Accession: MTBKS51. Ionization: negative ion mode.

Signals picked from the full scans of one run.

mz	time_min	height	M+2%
386.116	3.98	5.4e2	-
205.049	3.98	5.2e2	-
223.061	3.98	5.1e2	-
824.152	3.98	2.6e2	26
484.030	3.98	2.4e2	-
609.143	3.98	2.3e2	-
247.062	3.98	2.1e2	-
1194.241	3.98	1.2e2	-
873.139	3.98	1.1e2	-
190.028	3.98	1.0e2	-
265.073	3.98	7.8e1	-
164.046	3.98	5.8e1	-
755.198	3.99	5.8e3	10
853.172	3.99	1.4e2	-
387.127	3.99	1.2e2	-
808.112	3.99	1.2e2	-
855.137	3.99	1.1e2	-
357.137	3.99	7.6e1	-
325.093	3.99	6.6e1	-
1067.364	3.99	5.6e1	-
209.046	3.99	4.8e1	-
681.238	4.00	2.9e2	-
519.187	4.00	2.6e2	-
431.191	4.03	5.4e2	-
386.190	4.03	8.5e1	-
223.135	4.03	6.4e1	-
421.167	4.03	5.0e1	-
389.126	4.03	1.7e2	-
484.101	4.03	1.6e2	-
551.179	4.03	1.1e2	-
433.205	4.03	8.5e1	-
352.106	4.03	8.3e1	-
649.247	4.03	6.8e1	-
369.082	4.04	2.5e2	-
193.051	4.04	1.0e2	-
650.093	4.04	5.0e1	-
785.209	4.07	8.6e1	-
533.164	4.13	6.6e1	-
648.160	4.15	1.6e2	-
1343.350	4.15	5.2e1	-
1341.340	4.16	1.7e2	-
825.245	4.16	1.2e2	-
369.082	4.17	1.2e2	-
352.104	4.18	1.4e2	-
460.130	4.18	1.2e2	-
130.086	4.19	2.2e2	-
513.212	4.20	7.9e1	-
533.165	4.20	4.9e1	-
551.177	4.21	6.9e1	-
209.047	4.21	6.3e1	-
813.323	4.22	5.1e1	-
389.125	4.25	7.7e1	-
662.211	4.26	4.6e1	-
593.146	4.27	1.9e3	9
322.093	4.27	2.7e2	-
402.093	4.27	6.9e1	-
915.275	4.28	7.7e1	-
161.044	4.28	4.7e1	-
696.154	4.29	9.3e1	-
420.035	4.30	1.8e2	-
235.120	4.30	1.5e2	-
101.023	4.30	4.7e1	-
581.187	4.32	1.1e2	-
739.199	4.36	6.4e1	-
591.176	4.36	5.7e1	-
753.222	4.37	3.0e2	14
697.199	4.41	5.8e1	-
402.088	4.41	6.8e1	-
521.199	4.44	7.3e1	-
419.136	4.44	6.6e1	-
739.210	4.45	7.6e1	-
547.990	4.51	6.6e1	-
578.984	4.51	5.4e1	-
446.040	4.52	1.6e3	-
478.060	4.52	1.5e3	-
480.062	4.52	1.3e3	15
479.060	4.52	1.1e3	-
575.981	4.52	2.4e2	-
1008.044	4.52	1.5e2	-
483.064	4.52	4.8e1	-
447.048	4.52	1.1e3	-
448.059	4.52	6.5e2	-
509.056	4.52	2.2e2	-
449.055	4.52	2.0e2	-
955.137	4.52	1.2e2	-
977.113	4.52	6.0e1	-
283.997	4.52	5.8e1	-
464.071	4.53	1.0e2	-
543.056	4.53	8.5e1	-
824.297	4.56	4.6e1	-
431.189	4.57	6.1e2	-
432.198	4.57	1.4e2	-
485.115	4.57	8.7e1	-
510.053	4.57	5.1e1	-
581.184	4.57	6.7e1	-
753.221	4.58	7.9e1	15
577.139	4.61	5.6e3	-
578.156	4.61	2.1e3	5
676.077	4.61	3.7e2	-
677.078	4.61	3.1e2	22
1155.324	4.61	2.2e2	-
675.118	4.61	8.4e1	-
431.095	4.62	4.8e1	-
640.148	4.63	7.4e1	-
645.147	4.63	4.9e1	-
635.268	4.63	1.7e2	-
651.269	4.63	1.1e2	-
907.327	4.65	4.8e1	-
385.119	4.66	8.4e1	-
618.112	4.66	4.8e1	-
565.191	4.67	2.5e2	8
620.119	4.68	6.4e1	-
607.172	4.69	5.1e1	-
521.201	4.70	1.7e2	-
329.138	4.70	1.4e2	-
359.152	4.70	6.7e1	-
717.273	4.70	4.9e1	-
454.020	4.73	6.7e1	-
533.165	4.79	1.9e2	-
341.101	4.80	8.2e1	-
387.166	4.80	4.9e1	-
753.224	4.81	7.2e1	-
562.059	4.81	5.8e1	-
137.008	4.82	4.8e1	-
483.994	4.88	2.8e2	-
505.136	4.88	8.5e1	-
455.043	4.88	7.0e1	-
193.050	4.88	4.9e1	-
510.192	4.89	1.3e2	-
456.001	4.89	1.0e2	-
1073.147	4.90	1.6e2	66
1071.142	4.90	1.2e2	-
436.990	4.90	4.7e1	-
732.057	4.90	2.4e3	19
223.039	4.90	2.3e3	-
339.070	4.90	1.3e3	-
164.042	4.90	9.0e2	-
224.064	4.90	8.2e2	-
703.108	4.90	5.0e2	-
208.034	4.90	4.8e2	-
438.994	4.90	4.3e2	-
179.069	4.90	4.1e2	-
735.070	4.90	3.5e2	31
115.002	4.90	3.1e2	-
223.415	4.90	3.1e2	-
701.124	4.90	2.6e2	-
517.133	4.90	2.2e2	-
225.060	4.90	1.7e2	-
149.023	4.90	1.7e2	-
165.052	4.90	1.4e2	-
223.512	4.90	1.3e2	-
717.090	4.90	1.2e2	-
728.062	4.90	1.2e2	-
445.117	4.90	1.1e2	-
649.181	4.90	1.1e2	-
1070.128	4.90	1.1e2	-
239.057	4.90	8.7e1	-
209.042	4.90	8.2e1	-
800.104	4.90	7.7e1	-
166.061	4.90	7.3e1	-
741.066	4.90	6.7e1	-
207.029	4.90	6.3e1	-
134.020	4.90	5.4e1	-
719.091	4.90	4.7e1	-
677.130	4.91	2.9e3	-
133.013	4.91	7.7e2	-
427.100	4.91	5.0e2	-
730.050	4.91	4.6e2	-
731.055	4.91	3.8e2	-
222.053	4.91	2.1e2	-
225.064	4.91	1.7e2	-
702.118	4.91	1.2e2	-
649.174	4.91	1.1e2	-
338.068	4.91	9.3e1	-
1041.174	4.91	5.8e1	-
357.136	4.91	4.7e1	-
401.126	4.92	1.6e2	-
561.121	4.92	1.2e2	-
665.136	4.92	8.8e1	-
695.139	4.92	7.2e1	-
147.045	4.92	6.7e1	-
178.065	4.92	5.7e1	-
768.037	4.92	4.9e1	-
395.005	4.94	6.7e1	-
810.126	4.94	6.2e1	-
455.036	4.94	5.7e1	-
463.941	4.94	4.9e1	-
518.139	4.94	4.6e1	-
577.156	4.96	1.1e2	-
702.107	4.97	7.5e1	-
704.104	4.97	7.5e1	-
1125.060	4.97	4.7e1	-
533.165	4.98	1.1e2	-
420.986	4.98	7.3e1	-
1126.057	4.98	5.4e1	-
679.134	4.99	1.9e2	-
797.322	4.99	7.8e1	-
143.951	4.99	5.1e1	-
463.943	4.99	4.7e1	-
187.940	5.00	5.5e1	-
357.135	5.06	1.6e2	-
447.097	5.07	5.1e1	-
389.126	5.08	5.1e1	-
358.134	5.08	4.6e1	-
469.207	5.13	1.3e2	-
439.164	5.18	7.6e1	-
235.097	5.20	6.7e1	-
677.140	5.26	1.0e2	-
478.086	5.28	5.9e2	18
500.155	5.28	6.2e1	-
462.088	5.29	1.5e3	21
561.018	5.29	6.3e1	-
501.157	5.29	5.3e1	-
419.133	5.33	7.4e1	-
439.160	5.34	7.9e1	-
759.250	5.34	4.6e1	-
235.100	5.35	6.9e1	-
500.155	5.41	1.1e2	-
484.073	5.41	4.7e1	-
591.166	5.43	1.9e3	9
736.095	5.43	1.4e2	-
691.095	5.43	1.1e2	-
736.083	5.44	1.1e2	-
690.093	5.44	7.9e1	-
592.168	5.56	7.6e1	-
225.116	5.66	5.4e1	-
543.169	5.70	7.6e1	-
223.065	5.74	9.8e1	-
691.097	5.74	8.0e1	-
591.165	5.75	1.9e3	10
367.101	5.75	9.1e1	-
736.095	5.76	1.8e2	-
478.103	5.99	1.5e3	-
532.036	5.99	4.9e1	-
477.103	6.00	1.5e3	-
575.024	6.00	2.8e2	20
479.113	6.00	2.7e2	-
480.105	6.00	1.3e2	-
547.039	6.00	6.1e1	-
529.016	6.00	5.3e1	-
953.234	6.00	7.3e1	-
353.103	6.01	6.5e1	-
492.098	6.02	1.4e3	19
591.021	6.05	6.4e1	-
592.174	6.06	8.4e1	-
591.170	6.19	2.7e2	-
519.316	6.29	7.8e1	-
592.178	6.29	6.4e1	-
640.113	6.35	4.8e1	-
444.136	6.80	7.3e1	-
562.096	8.01	5.0e1	-
530.088	8.97	3.1e2	6
647.328	8.99	4.6e1	-
236.107	9.13	4.7e1	-
115.921	9.35	5.3e1	-
485.280	9.83	6.6e1	-
531.282	9.84	8.6e1	8
249.187	9.84	5.9e1	-
675.362	10.07	1.2e2	-
485.271	10.08	5.0e1	-
721.365	10.16	7.3e1	-
675.364	10.22	8.5e1	-
675.359	10.56	6.9e1	-
265.149	11.37	7.0e1	-
265.148	11.59	6.2e1	-
311.170	12.58	6.2e1	-
485.281	12.79	5.3e1	-
485.283	12.97	7.0e1	-
311.169	12.98	5.6e1	-
100.932	13.06	5.1e1	-
485.283	13.29	6.2e1	-
485.282	13.40	6.2e1	-
485.277	13.60	5.8e1	-
325.189	14.33	4.7e1	-
117.927	14.49	5.0e1	-
761.483	15.14	5.5e1	-
200.856	15.16	7.2e1	-
136.892	15.20	4.8e1	-
395.261	15.22	5.3e1	-
116.924	15.25	4.1e2	-
216.853	15.26	5.5e1	-
293.180	15.26	4.8e1	-
144.924	15.28	5.6e1	-
200.858	15.29	7.6e1	-
199.852	15.32	1.1e2	-
759.467	15.32	1.0e2	-
125.929	15.33	5.3e1	-
117.927	15.37	9.2e1	-
200.856	15.38	8.2e1	-
216.855	15.38	5.8e1	-
791.487	15.45	8.5e1	-
134.895	15.45	8.4e1	-
405.269	15.49	9.7e1	-
216.858	15.53	6.1e1	-
144.924	15.56	5.3e1	-
125.930	15.58	5.0e1	-
200.856	15.59	1.0e2	-
216.854	15.61	5.0e1	-
216.852	15.69	5.0e1	-
101.932	15.73	5.1e1	-
117.927	15.77	8.9e1	-
101.935	15.82	5.4e1	-
216.856	15.82	5.3e1	-
355.161	15.84	7.2e1	-
405.269	15.88	1.1e2	-
467.319	15.94	1.4e2	-
113.927	15.96	4.9e1	-
468.319	15.97	5.8e1	-
200.858	16.15	1.5e2	-
405.272	16.16	1.0e2	-
405.267	16.17	9.6e1	-
685.503	16.26	5.7e1	-
684.517	16.27	1.1e2	-
201.855	16.28	4.8e1	-
683.509	16.30	2.5e2	-
234.823	16.30	4.6e1	-
144.925	16.32	5.0e1	-
605.281	16.34	2.0e2	18
405.268	16.34	8.9e1	-
653.259	16.34	7.3e1	-
637.267	16.35	7.0e1	-
572.432	16.35	3.1e2	11
953.551	16.39	3.2e2	17
907.545	16.39	7.4e1	-
881.483	16.41	6.4e1	-
841.463	16.41	5.2e1	-
495.312	16.45	1.8e2	-
199.852	16.46	8.3e1	-
200.857	16.47	1.3e2	-
200.860	16.52	1.2e2	-
451.320	16.58	9.6e2	7
467.348	16.62	7.9e1	-
452.333	16.66	6.2e1	-
117.926	16.73	5.3e1	-
136.891	16.76	5.0e1	-
437.343	16.90	4.9e2	-
451.328	16.90	9.0e1	-
791.491	16.98	6.4e3	11
719.437	16.98	1.1e3	12
679.407	16.98	7.7e2	-
781.467	16.98	3.8e2	44
745.492	16.98	3.7e2	14
639.376	16.98	2.0e2	-
613.319	16.98	6.4e1	-
687.391	16.98	6.0e1	-
685.380	16.99	4.8e2	-
808.483	16.99	8.5e1	-
653.361	16.99	7.4e1	-
1537.987	16.99	6.5e1	-
513.311	16.99	5.1e1	-
277.216	16.99	5.0e1	-
737.348	17.00	4.9e1	-
495.343	17.03	9.1e1	-
112.985	17.04	1.4e2	-
101.932	17.04	6.4e1	-
981.582	17.05	2.0e2	-
465.333	17.06	1.6e3	7
452.402	17.06	4.9e1	-
200.858	17.06	1.5e2	-
100.932	17.07	2.7e2	-
199.851	17.07	1.1e2	-
982.589	17.07	1.1e2	-
218.827	17.07	6.3e1	-
479.321	17.08	2.1e2	-
697.515	17.08	6.6e1	-
234.818	17.08	6.1e1	-
909.526	17.09	6.1e1	-
144.924	17.11	6.7e1	-
199.853	17.12	1.0e2	-
234.823	17.12	5.9e1	-
481.333	17.16	3.4e2	-
117.925	17.16	6.0e1	-
451.354	17.19	6.3e2	8
234.818	17.19	6.3e1	-
669.524	17.24	2.0e2	17
479.350	17.26	1.2e2	-
136.892	17.28	1.0e2	-
805.621	17.29	5.9e1	-
699.497	17.29	4.9e1	-
465.342	17.33	7.8e1	-
681.527	17.33	4.7e1	-
199.853	17.34	8.8e1	-
806.622	17.37	4.7e1	-
134.893	17.39	2.4e2	-
481.328	17.39	6.8e1	-
481.334	17.41	5.1e1	-
793.509	17.43	1.6e2	-
467.321	17.43	6.1e1	-
793.518	17.44	1.6e2	-
113.927	17.45	5.2e1	-
805.626	17.45	6.1e1	-
451.336	17.45	5.0e1	-
763.577	17.47	6.0e1	44
117.924	17.47	5.8e1	-
819.526	17.48	8.5e2	16
747.475	17.48	1.7e2	-
773.519	17.48	6.3e1	-
811.506	17.48	5.4e1	-
809.497	17.49	1.1e2	-
708.441	17.49	6.3e1	-
